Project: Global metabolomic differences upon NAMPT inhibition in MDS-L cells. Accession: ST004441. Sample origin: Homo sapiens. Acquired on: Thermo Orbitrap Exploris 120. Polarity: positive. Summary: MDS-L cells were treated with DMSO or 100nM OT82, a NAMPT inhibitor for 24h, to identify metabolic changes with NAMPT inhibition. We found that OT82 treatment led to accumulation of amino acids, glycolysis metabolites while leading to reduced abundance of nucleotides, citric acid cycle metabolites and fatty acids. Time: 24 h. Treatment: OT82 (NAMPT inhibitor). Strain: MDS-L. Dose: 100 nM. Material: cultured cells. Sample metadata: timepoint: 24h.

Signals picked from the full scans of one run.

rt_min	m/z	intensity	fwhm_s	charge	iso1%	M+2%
2.14	279.157	6.0e5	2	1	16	-
2.15	409.175	1.8e6	1	1	19	-
2.15	330.337	6.7e5	2	1	23	-
2.16	158.154	3.2e6	2	1	10	-
2.16	387.193	1.1e6	1	1	18	-
2.16	298.347	7.4e5	2	1	21	-
2.16	113.071	1.4e6	1	-	-	-
2.16	83.060	6.7e5	2	-	-	-
2.16	460.270	3.3e7	2	1	29	4
2.17	415.212	6.8e7	2	1	26	4
2.17	437.194	4.4e7	2	1	28	4
2.17	432.238	4.2e7	2	1	27	4
2.17	851.398	1.3e7	2	1	53	14
2.17	846.443	9.0e6	1	1	53	16
2.17	255.582	2.3e6	2	2	27	-
2.17	458.254	2.0e6	2	1	29	-
2.17	442.171	1.9e6	1	2	48	-
2.17	281.138	1.8e6	2	1	16	-
2.17	531.274	1.8e6	1	1	37	6
2.17	235.069	1.5e6	2	2	25	-
2.17	867.372	1.0e6	2	1	44	19
2.17	276.096	1.0e6	2	2	29	-
2.17	119.084	8.8e5	2	1	10	-
2.17	397.201	7.7e5	2	1	27	-
2.17	295.118	6.9e5	2	1	16	-
2.17	494.254	6.8e5	1	1	35	-
2.17	299.149	5.7e5	1	1	14	-
2.17	488.301	5.2e5	2	1	43	-
2.17	74.096	9.6e5	6	-	-	-
2.18	453.168	2.9e6	3	1	26	3
2.18	505.181	9.2e5	2	-	-	-
2.19	334.338	2.0e7	3	-	-	-
2.19	746.536	4.5e6	1	1	50	14
2.19	400.342	7.4e5	2	-	-	-
2.20	332.331	6.8e8	3	1	25	-
2.20	91.054	3.4e6	2	1	7	-
2.20	179.107	5.8e5	2	-	-	-
2.21	335.341	1.3e6	4	-	-	-
2.23	182.985	1.8e6	30	1	8	-
2.23	110.020	7.4e6	7	-	-	-
